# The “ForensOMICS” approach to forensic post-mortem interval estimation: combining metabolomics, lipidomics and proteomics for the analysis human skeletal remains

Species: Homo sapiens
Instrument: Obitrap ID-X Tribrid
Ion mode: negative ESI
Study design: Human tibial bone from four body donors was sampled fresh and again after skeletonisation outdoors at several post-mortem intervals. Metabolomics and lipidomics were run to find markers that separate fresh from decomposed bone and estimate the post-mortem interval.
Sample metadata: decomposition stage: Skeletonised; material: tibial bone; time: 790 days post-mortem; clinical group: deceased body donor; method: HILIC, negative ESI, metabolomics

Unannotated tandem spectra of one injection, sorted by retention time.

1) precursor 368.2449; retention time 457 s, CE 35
Tall [> 30 %]: 224.076 296.097 324.091. Medium [10–30 %]: 115.886 121.103 145.830 156.997 199.044 210.128 212.210 222.945 295.271 352.783.

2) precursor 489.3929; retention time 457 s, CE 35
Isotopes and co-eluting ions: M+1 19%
Tall [> 30 %]: 489.393. Medium [10–30 %]: 85.955 112.985 113.035 142.839 148.956 199.953 275.863 284.931 301.037 305.365 406.847 407.229.

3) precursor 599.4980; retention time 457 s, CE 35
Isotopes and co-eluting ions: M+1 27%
Tall [> 30 %]: 243.271 463.272 588.113. Medium [10–30 %]: 143.829 154.036 160.161 179.092 194.072 293.819.

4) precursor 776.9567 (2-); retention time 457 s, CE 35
Tall [> 30 %]: 173.407 776.956. Medium [10–30 %]: 716.577. Short [≤ 10 %]: 172.169 187.081 239.786 243.081 290.087 420.096 509.111 663.702 805.535 1011.902 1423.852.

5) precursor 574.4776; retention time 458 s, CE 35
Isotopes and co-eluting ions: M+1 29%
Tall [> 30 %]: 109.927 237.836 259.853 324.753 360.439 393.355 567.076.

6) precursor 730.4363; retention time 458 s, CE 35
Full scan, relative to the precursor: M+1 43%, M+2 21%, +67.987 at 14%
Tall [> 30 %]: 462.284 463.287 554.336 596.381 686.433. Medium [10–30 %]: 196.189 196.893 238.806 284.927 399.488 464.287 552.336 589.233 595.381.

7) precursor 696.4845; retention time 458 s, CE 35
Tall [> 30 %]: 100.933 115.920 158.974. Medium [10–30 %]: 93.006 116.936 151.907 153.870 205.221 495.933 588.836.

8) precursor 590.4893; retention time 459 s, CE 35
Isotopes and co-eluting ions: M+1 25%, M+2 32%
Tall [> 30 %]: 75.019 110.044 112.985 141.974 194.113 354.796 468.716 508.889 527.127 530.395 554.511 590.489.

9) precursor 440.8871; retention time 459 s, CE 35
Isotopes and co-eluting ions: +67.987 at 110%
Tall [> 30 %]: 146.960 174.955 304.912. Medium [10–30 %]: 81.054 349.271. Short [≤ 10 %]: 69.094 82.998 129.964 301.903 304.713.

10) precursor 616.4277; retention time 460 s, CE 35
Tall [> 30 %]: 480.295 570.345. Medium [10–30 %]: 78.918 375.237 462.285. Short [≤ 10 %]: 240.998 413.268 475.335 552.333 554.313 571.503.

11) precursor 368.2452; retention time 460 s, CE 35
Tall [> 30 %]: 199.044 268.065 296.097 324.091. Medium [10–30 %]: 85.108 102.051 125.064 134.081 224.076 295.861.

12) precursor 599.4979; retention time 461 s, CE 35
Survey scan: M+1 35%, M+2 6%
Tall [> 30 %]: 123.154 250.877 463.271 497.863 553.321. Medium [10–30 %]: 133.005 171.221 174.956 189.121.

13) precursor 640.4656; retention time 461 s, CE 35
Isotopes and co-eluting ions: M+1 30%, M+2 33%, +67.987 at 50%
Tall [> 30 %]: 102.956 174.955. Medium [10–30 %]: 87.972 93.012 182.841 239.846 367.067 368.887 383.730.

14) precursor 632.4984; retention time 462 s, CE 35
Tall [> 30 %]: 96.959 96.969. Medium [10–30 %]: 78.959. Short [≤ 10 %]: 119.987 129.038 174.955 228.267 277.316 278.912 300.240 306.301 311.775 335.861 548.121.

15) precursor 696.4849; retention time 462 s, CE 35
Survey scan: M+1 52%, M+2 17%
Tall [> 30 %]: 100.933 115.920 158.975.

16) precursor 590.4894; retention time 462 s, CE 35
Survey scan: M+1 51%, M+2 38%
Tall [> 30 %]: 176.053 185.982 229.246 234.056 248.853 293.797 554.512.

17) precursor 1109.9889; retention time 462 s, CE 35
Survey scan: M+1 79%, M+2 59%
Tall [> 30 %]: 572.479 573.482. Medium [10–30 %]: 189.852 274.872 359.766 534.886 886.517. Short [≤ 10 %]: 124.985.

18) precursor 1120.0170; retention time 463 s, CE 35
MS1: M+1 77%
Tall [> 30 %]: 536.503 537.506. Medium [10–30 %]: 280.263 582.509 907.314. Short [≤ 10 %]: 220.808 327.311 454.848 456.798 845.935.

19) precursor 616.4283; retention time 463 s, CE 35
Tall [> 30 %]: 78.918 480.295 570.345. Medium [10–30 %]: 462.284. Short [≤ 10 %]: 129.106 375.238 526.251 554.314.

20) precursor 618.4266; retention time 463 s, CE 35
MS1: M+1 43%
Tall [> 30 %]: 80.916 482.296. Medium [10–30 %]: 278.912 572.345. Short [≤ 10 %]: 78.918 121.136 188.044 192.936 362.901 464.699 480.296 609.331.

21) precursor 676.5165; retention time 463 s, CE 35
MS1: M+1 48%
Tall [> 30 %]: 139.006. Medium [10–30 %]: 96.959.

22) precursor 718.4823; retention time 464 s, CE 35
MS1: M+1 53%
Tall [> 30 %]: 112.986. Medium [10–30 %]: 174.956 672.363. Short [≤ 10 %]: 87.030 92.913 126.029 134.845 177.838 180.972 200.869 224.996 378.919 575.125 629.592.

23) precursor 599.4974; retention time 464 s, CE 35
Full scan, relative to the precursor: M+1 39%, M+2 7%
Tall [> 30 %]: 78.960 83.989 120.067 155.093 254.251 423.116 463.268 495.956 553.320.

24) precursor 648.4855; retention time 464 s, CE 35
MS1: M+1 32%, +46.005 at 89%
Tall [> 30 %]: 110.975. Short [≤ 10 %]: 235.863 257.815 480.294 612.392.

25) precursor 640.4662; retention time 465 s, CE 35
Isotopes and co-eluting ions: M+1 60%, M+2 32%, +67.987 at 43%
Tall [> 30 %]: 102.956. Medium [10–30 %]: 124.010 164.927 247.169 406.841 567.729.

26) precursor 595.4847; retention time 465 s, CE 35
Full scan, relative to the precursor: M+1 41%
Tall [> 30 %]: 78.956 96.887 158.123 181.984 204.821 241.915 325.654 354.392 397.449 463.270 489.958 574.964.

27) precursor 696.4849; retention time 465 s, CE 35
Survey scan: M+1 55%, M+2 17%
Tall [> 30 %]: 100.933 115.920 158.975.

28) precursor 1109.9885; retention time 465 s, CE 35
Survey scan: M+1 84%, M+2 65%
Tall [> 30 %]: 572.479. Short [≤ 10 %]: 116.133 266.313 323.777 326.120 386.012 398.861 640.833.

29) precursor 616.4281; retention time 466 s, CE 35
Tall [> 30 %]: 78.918 480.295 570.344. Medium [10–30 %]: 375.237. Short [≤ 10 %]: 144.055 448.820 462.284 554.313 556.904 598.583.

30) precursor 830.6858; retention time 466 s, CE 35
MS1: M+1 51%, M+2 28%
Tall [> 30 %]: 221.153 236.104 293.175. Medium [10–30 %]: 124.995 132.860 136.021 208.951 394.787 401.314 465.693 488.957 774.652.

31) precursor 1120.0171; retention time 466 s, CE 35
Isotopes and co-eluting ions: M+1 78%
Tall [> 30 %]: 536.502. Medium [10–30 %]: 237.221 280.263 364.312 582.509 605.750 630.939 781.060 902.403 943.646 1086.414 1096.558. Short [≤ 10 %]: 453.935 494.347.

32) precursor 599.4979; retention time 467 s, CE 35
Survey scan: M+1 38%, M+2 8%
Tall [> 30 %]: 92.954 463.271 553.324. Medium [10–30 %]: 104.052 127.172 155.053 217.860 291.294 356.789 449.195.

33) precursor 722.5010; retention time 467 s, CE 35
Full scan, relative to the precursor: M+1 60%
Tall [> 30 %]: 100.934 115.921 158.976. Medium [10–30 %]: 141.093 314.906 385.423 400.397 466.531 513.961 686.438.

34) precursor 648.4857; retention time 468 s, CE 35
Tall [> 30 %]: 110.975. Medium [10–30 %]: 480.295 612.390 612.554. Short [≤ 10 %]: 143.016 198.153 222.166 316.010 339.699 377.054.

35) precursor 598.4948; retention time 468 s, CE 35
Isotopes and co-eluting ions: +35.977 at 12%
Tall [> 30 %]: 276.000 598.495. Medium [10–30 %]: 109.120 202.971 236.140 401.142 425.377 526.824.

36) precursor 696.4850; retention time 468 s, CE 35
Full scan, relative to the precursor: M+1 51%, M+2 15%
Tall [> 30 %]: 100.933 115.920 158.975.

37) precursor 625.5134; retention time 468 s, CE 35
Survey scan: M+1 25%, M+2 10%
Tall [> 30 %]: 112.038 201.978 235.766 236.105 433.682 447.158 514.126.

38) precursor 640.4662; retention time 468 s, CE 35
Tall [> 30 %]: 123.916 134.085 174.956 290.290 300.900 402.071 442.117.

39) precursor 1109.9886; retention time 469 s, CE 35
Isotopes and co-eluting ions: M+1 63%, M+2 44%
Tall [> 30 %]: 107.954 136.168 199.773 247.196 354.989 385.150 522.498 769.102.

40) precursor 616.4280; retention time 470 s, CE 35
Tall [> 30 %]: 480.295 570.345. Medium [10–30 %]: 375.238 462.285. Short [≤ 10 %]: 78.918 124.887 163.024 170.839 332.256 379.897 471.992 554.313.

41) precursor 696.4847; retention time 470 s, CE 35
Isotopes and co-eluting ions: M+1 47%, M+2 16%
Tall [> 30 %]: 112.986 281.249 631.494. Medium [10–30 %]: 299.259 563.506. Short [≤ 10 %]: 145.008 274.208 496.158 525.972 616.382 631.541.

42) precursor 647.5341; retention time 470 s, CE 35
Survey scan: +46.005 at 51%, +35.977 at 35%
Tall [> 30 %]: 84.009 157.954 172.786 209.029 247.148 281.248 382.931 451.015 604.386.

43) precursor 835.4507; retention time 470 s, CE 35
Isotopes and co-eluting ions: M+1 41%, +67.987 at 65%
Tall [> 30 %]: 112.985 631.490 699.558 789.606. Medium [10–30 %]: 178.811 217.250 281.247 371.883 747.169. Short [≤ 10 %]: 100.007 110.887 286.289.

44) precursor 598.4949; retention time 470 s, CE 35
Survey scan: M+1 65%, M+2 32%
Tall [> 30 %]: 84.950 125.123 125.129 190.190 464.274 480.297 549.850 554.370.

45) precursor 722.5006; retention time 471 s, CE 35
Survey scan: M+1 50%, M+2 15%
Tall [> 30 %]: 100.934 115.921 158.976. Short [≤ 10 %]: 105.120 169.848 255.233 329.017 365.676 366.109 390.006 433.131 457.391 537.488 645.075.

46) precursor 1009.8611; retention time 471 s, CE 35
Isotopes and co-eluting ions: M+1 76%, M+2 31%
Tall [> 30 %]: 281.247 563.501. Medium [10–30 %]: 299.257. Short [≤ 10 %]: 976.378.

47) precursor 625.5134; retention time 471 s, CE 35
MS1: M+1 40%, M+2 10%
Tall [> 30 %]: 126.035 194.820 197.064 251.196 258.174 277.919 293.174 315.061 324.818 355.860 447.157 579.255 585.501.

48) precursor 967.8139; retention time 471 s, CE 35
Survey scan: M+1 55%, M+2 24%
Tall [> 30 %]: 281.247 563.502. Medium [10–30 %]: 299.257. Short [≤ 10 %]: 120.064 123.838 149.869 163.822 182.167 188.055 443.077 447.759 517.824 606.494 831.379.

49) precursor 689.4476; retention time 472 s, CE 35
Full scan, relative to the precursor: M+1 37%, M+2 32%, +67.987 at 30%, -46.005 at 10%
Tall [> 30 %]: 102.956 553.336 621.461 643.387. Medium [10–30 %]: 83.975 142.042 264.154 281.247 430.237 463.286 520.918 597.734 627.357 643.328.

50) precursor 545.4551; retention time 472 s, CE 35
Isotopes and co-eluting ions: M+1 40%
Tall [> 30 %]: 545.456. Medium [10–30 %]: 487.414 499.308. Short [≤ 10 %]: 72.996 175.943 481.299.

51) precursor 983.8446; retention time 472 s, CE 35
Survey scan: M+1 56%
Tall [> 30 %]: 255.232 537.486. Medium [10–30 %]: 99.946 107.137 114.038 142.899 162.035 281.247 299.258 341.888 690.922 908.815.

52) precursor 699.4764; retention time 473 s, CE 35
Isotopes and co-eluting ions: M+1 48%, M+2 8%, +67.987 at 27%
Tall [> 30 %]: 112.986 281.249 631.494. Medium [10–30 %]: 299.260 563.506. Short [≤ 10 %]: 82.068 125.897 171.893 209.781 458.333 466.547 494.408 591.721 685.076.

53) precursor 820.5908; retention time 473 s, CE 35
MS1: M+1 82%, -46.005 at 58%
Tall [> 30 %]: 281.247 563.503 684.433. Medium [10–30 %]: 98.995 258.227 371.669 378.044 473.536 478.847 513.762.

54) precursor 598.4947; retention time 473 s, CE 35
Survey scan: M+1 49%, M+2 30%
Tall [> 30 %]: 198.154 224.167 239.998 364.078 387.895 464.276 554.368.

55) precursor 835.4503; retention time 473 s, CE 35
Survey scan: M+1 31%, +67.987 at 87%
Tall [> 30 %]: 112.985 281.247 631.489 699.559 789.609. Medium [10–30 %]: 180.972 254.064 277.320 287.883 474.654 563.504 595.282 786.408 816.123.

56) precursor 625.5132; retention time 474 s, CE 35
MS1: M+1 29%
Tall [> 30 %]: 158.975 162.835 201.048 236.104 258.265 315.062 414.839 447.157 481.702.

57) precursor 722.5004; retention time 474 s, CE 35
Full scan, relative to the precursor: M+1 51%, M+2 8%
Tall [> 30 %]: 100.934 158.976. Medium [10–30 %]: 108.994 115.921 131.098 140.969 199.186 221.008 255.233 460.533 489.347.

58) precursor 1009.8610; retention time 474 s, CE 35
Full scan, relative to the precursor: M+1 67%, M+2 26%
Tall [> 30 %]: 281.247 563.503. Medium [10–30 %]: 281.262 497.686. Short [≤ 10 %]: 99.034 111.023 144.959 157.127 195.233 211.058 370.344 410.481.

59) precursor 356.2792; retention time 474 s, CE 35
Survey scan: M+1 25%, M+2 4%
Tall [> 30 %]: 356.279. Short [≤ 10 %]: 85.988 220.071 270.103 304.841.

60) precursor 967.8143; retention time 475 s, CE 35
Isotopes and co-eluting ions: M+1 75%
Tall [> 30 %]: 281.247 563.503. Medium [10–30 %]: 109.049 134.940 151.109 155.200 208.005 219.181 257.905 390.000 419.997 420.040.
